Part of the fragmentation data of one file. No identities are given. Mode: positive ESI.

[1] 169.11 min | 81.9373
strong (>30%): 81.9372 54.9476 54.0309 40.9876
medium (5-30%): 67.0431 55.9330
weak (<5%): 56.0123 41.0140

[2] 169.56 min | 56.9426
strong (>30%): 56.9425
weak (<5%): 41.0269

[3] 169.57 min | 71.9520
strong (>30%): 71.9522 57.0587 56.0501 44.0506 42.0346
medium (5-30%): 55.9560 55.0540 40.2533
weak (<5%): 56.0800 55.9343

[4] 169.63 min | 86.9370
strong (>30%): 70.9418 69.9339
medium (5-30%): 86.9333 58.9418 58.0639 53.9394 42.9665 40.9700

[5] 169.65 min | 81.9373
strong (>30%): 41.0383
medium (5-30%): 79.9401 65.0397
weak (<5%): 41.0627

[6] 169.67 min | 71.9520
strong (>30%): 71.9518 55.9345
medium (5-30%): 57.0579 56.0491 55.9584 55.0546 53.0396 42.0354
weak (<5%): 56.2833 55.3784 44.0487

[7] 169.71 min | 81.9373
strong (>30%): 79.9423 53.0369
weak (<5%): 79.9681

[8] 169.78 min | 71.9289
strong (>30%): 71.9292 55.9356 44.0508 42.0345
medium (5-30%): 70.0642 57.0562 55.0536
weak (<5%): 57.0800 40.0904

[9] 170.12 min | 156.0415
strong (>30%): 110.0246 95.9596 93.9724 84.9584 83.9288 67.9347 58.9415 52.9468 51.9387
medium (5-30%): 148.1507 146.8372 110.9533 96.9354 86.9435 84.9853 57.9364

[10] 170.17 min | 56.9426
strong (>30%): 55.9350
medium (5-30%): 56.9652 56.9428 56.9346
weak (<5%): 56.0492 56.0298

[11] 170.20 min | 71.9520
strong (>30%): 71.9520 57.0581 55.9349 42.0341
medium (5-30%): 56.0699 56.0496 55.9569 55.0554
weak (<5%): 55.4882 42.0600 40.0836

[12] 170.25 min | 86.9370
strong (>30%): 70.9430 69.9335
medium (5-30%): 86.9348 56.9351 55.9340 53.9392 45.0530 41.0393
weak (<5%): 44.0128

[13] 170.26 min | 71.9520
strong (>30%): 71.9520 57.0588 55.9566 55.9344 42.0341
medium (5-30%): 56.9354 56.0497 55.0553 44.0503 40.0552

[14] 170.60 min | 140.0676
strong (>30%): 83.9302 54.9469
medium (5-30%): 98.9360 96.0779 95.9707 68.9413 57.9343 53.0001
weak (<5%): 140.0665 136.0945 121.9513 93.0580 71.0586 70.9404 67.9350 58.0657 51.9397 50.9540

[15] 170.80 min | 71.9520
strong (>30%): 71.9522 55.9346 44.0504
medium (5-30%): 57.0565 56.0486 55.9565 42.0348
weak (<5%): 40.0174

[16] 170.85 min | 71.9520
strong (>30%): 71.9520
medium (5-30%): 70.0665 57.0561 56.0489 55.9574 55.9348 44.0499 43.9531 42.0354 41.0380
weak (<5%): 55.0535

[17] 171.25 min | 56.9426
strong (>30%): 55.9347
medium (5-30%): 56.9651 56.9416
weak (<5%): 57.0508 56.0488

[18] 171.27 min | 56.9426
strong (>30%): 55.9347
medium (5-30%): 56.9651 56.9422
weak (<5%): 57.0399 56.0484

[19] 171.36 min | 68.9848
strong (>30%): 40.4943
medium (5-30%): 55.9343

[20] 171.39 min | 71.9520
strong (>30%): 71.9510 57.0567 55.9342 44.0496 42.0355
medium (5-30%): 55.0539 50.1135
weak (<5%): 56.0045

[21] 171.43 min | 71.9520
strong (>30%): 71.9518 42.0335
medium (5-30%): 57.0584 56.0517 55.9566 55.9345 55.0540 44.0493
weak (<5%): 70.0636 55.9786 41.0359

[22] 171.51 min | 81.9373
strong (>30%): 68.4536 41.0397
medium (5-30%): 53.9398
weak (<5%): 68.4833

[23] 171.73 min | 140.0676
strong (>30%): 96.0778 83.9300 54.9474
medium (5-30%): 121.9523 98.9385 95.0593 81.0545 72.9355 68.9417 60.9852 57.9341 52.9988 51.9412
weak (<5%): 140.0693 95.9694 81.1140 70.9396 67.9361

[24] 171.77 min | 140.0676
strong (>30%): 96.0790 95.9735 83.9293 57.9352 54.9470 53.0004
medium (5-30%): 140.0664 122.9484 121.9537 81.9389 68.9425 67.9366 66.0410 63.9398 51.9397 42.0335
weak (<5%): 81.0537

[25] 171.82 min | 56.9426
strong (>30%): 55.9348
medium (5-30%): 56.9647 56.9423
weak (<5%): 56.0505

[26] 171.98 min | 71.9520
strong (>30%): 71.9524
medium (5-30%): 55.9351 55.0537 44.0497 43.9532 42.0347 41.4090
weak (<5%): 56.3747 55.9564 42.0557 40.2467 40.2061

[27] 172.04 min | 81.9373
strong (>30%): 68.4516
medium (5-30%): 79.9388 55.9343
weak (<5%): 68.4860

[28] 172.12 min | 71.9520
strong (>30%): 71.9519 57.0578 55.9578 55.9337 44.0507
medium (5-30%): 56.0498 42.0336
weak (<5%): 70.0633 61.9283 55.9862

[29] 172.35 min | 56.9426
strong (>30%): 56.9422 55.9348
medium (5-30%): 56.9648
weak (<5%): 57.0525 56.0502

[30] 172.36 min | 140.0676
strong (>30%): 96.0774 57.9352 54.9468
medium (5-30%): 140.0700 132.9043 121.9539 98.9391 95.9735 83.9318 82.9463 81.0535 68.9418 60.9870
weak (<5%): 93.9557 79.9858 67.9348

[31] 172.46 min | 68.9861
strong (>30%): 62.4837 42.0347
medium (5-30%): 65.9665 51.0958 40.9877

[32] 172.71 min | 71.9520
strong (>30%): 71.9521 57.0571 55.9343 42.0342
medium (5-30%): 70.0655 55.9582 44.0505 40.1542 40.0727
weak (<5%): 56.0027 55.0510 42.0655 40.3615 40.2092 40.0154

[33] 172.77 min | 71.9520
strong (>30%): 71.9520
medium (5-30%): 55.9574 55.9348 55.0540 42.0332
weak (<5%): 57.0556 55.8063

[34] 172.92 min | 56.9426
strong (>30%): 56.9423
medium (5-30%): 40.0192

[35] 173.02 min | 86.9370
strong (>30%): 70.9418 69.9344 41.0387
medium (5-30%): 86.9365 71.0735 57.9324 56.9325
weak (<5%): 42.9650 41.0626

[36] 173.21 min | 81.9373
strong (>30%): 79.9430 40.9869
medium (5-30%): 43.1745

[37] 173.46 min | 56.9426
strong (>30%): 56.9423
weak (<5%): 42.0335

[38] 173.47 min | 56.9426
strong (>30%): 56.9423 55.9350
medium (5-30%): 56.9650 56.9347
weak (<5%): 56.0488 55.9714

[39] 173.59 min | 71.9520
strong (>30%): 71.9523
medium (5-30%): 55.9577 54.0338 42.0346
weak (<5%): 70.0666 57.0582 56.0485 55.0554 42.0598

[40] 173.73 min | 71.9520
strong (>30%): 71.9526
medium (5-30%): 57.0584 56.0500 55.9349 44.0486
weak (<5%): 57.2752 56.0718 42.0333

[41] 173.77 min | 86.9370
strong (>30%): 70.9424 69.9331 56.9431 44.0494
medium (5-30%): 56.9626 53.9397 43.0161
weak (<5%): 70.9747

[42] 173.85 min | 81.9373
strong (>30%): 79.9427 55.9344 55.0423
medium (5-30%): 54.0343

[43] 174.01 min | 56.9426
strong (>30%): 55.9347
medium (5-30%): 56.9651 56.9420 56.0494

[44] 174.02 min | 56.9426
strong (>30%): 56.9422 55.9348
medium (5-30%): 56.9650
weak (<5%): 55.9627

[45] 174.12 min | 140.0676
strong (>30%): 121.9519 96.0784 83.9286 54.9471 51.9402
medium (5-30%): 98.9363 95.9728 81.9365 81.0552 59.0722 57.9338
weak (<5%): 98.8932 91.9596 84.1126 52.9990

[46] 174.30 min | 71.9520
strong (>30%): 71.9518 57.0577 55.9347
medium (5-30%): 70.0651 56.0489 55.9561 55.0562 43.4541 42.0341 41.0407
weak (<5%): 61.2297

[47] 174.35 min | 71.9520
strong (>30%): 71.9524 57.0577 56.0498 55.9352 55.0542
medium (5-30%): 44.0490

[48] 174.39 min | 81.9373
strong (>30%): 56.0495 49.9883 40.9869
medium (5-30%): 81.9371 54.9481
weak (<5%): 50.0115

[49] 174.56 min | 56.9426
strong (>30%): 55.9349
medium (5-30%): 56.9654 56.9413
weak (<5%): 56.0505 55.9683

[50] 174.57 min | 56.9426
strong (>30%): 56.9427 55.9347
medium (5-30%): 56.9648
weak (<5%): 57.0537 56.0485

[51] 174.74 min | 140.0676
strong (>30%): 54.9468
medium (5-30%): 140.0688 121.9523 98.9355 96.0768 95.9737 83.9288 81.0540 71.9417 67.9352 57.9344 51.9398 40.9991
weak (<5%): 98.9591 95.0348 82.0618

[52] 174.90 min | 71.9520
strong (>30%): 71.9517
medium (5-30%): 57.0582 55.9345 55.0545 40.0204
weak (<5%): 56.3198 55.3642 42.0692 40.0637

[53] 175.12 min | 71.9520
strong (>30%): 71.9524
medium (5-30%): 70.0664 57.0573 55.9333
weak (<5%): 57.0809 42.0353

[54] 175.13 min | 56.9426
strong (>30%): 56.9423 55.9346
medium (5-30%): 56.9642
weak (<5%): 55.9732

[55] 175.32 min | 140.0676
strong (>30%): 121.9517 57.9347 54.9468
medium (5-30%): 140.0673 122.9494 96.0790 95.9736 83.9301 81.0329 80.9445 70.9409 67.9342 60.9877 53.0019 51.9406
weak (<5%): 94.0635 63.9532 58.0635

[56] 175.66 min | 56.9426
strong (>30%): 56.9417
medium (5-30%): 42.0348 41.0278

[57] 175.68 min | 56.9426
strong (>30%): 56.9424 55.9345
medium (5-30%): 56.9645
weak (<5%): 56.1556 56.0503

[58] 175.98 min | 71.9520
strong (>30%): 71.9520 55.9353
medium (5-30%): 57.0590 55.9565 44.0503 42.0343
weak (<5%): 55.0536

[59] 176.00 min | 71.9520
strong (>30%): 71.9515 57.0572
medium (5-30%): 70.0644 55.9581 55.9351 53.0389 44.0498 42.0341
weak (<5%): 56.0488 55.0535

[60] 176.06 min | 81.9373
strong (>30%): 79.9406 55.0549 53.9393 53.0379
medium (5-30%): 67.9489 53.9598 52.9391
weak (<5%): 55.0863

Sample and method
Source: Homo sapiens
Acquired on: 6545 Q-TOF LC/MS
Sample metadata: dose: 15 uL injection
Data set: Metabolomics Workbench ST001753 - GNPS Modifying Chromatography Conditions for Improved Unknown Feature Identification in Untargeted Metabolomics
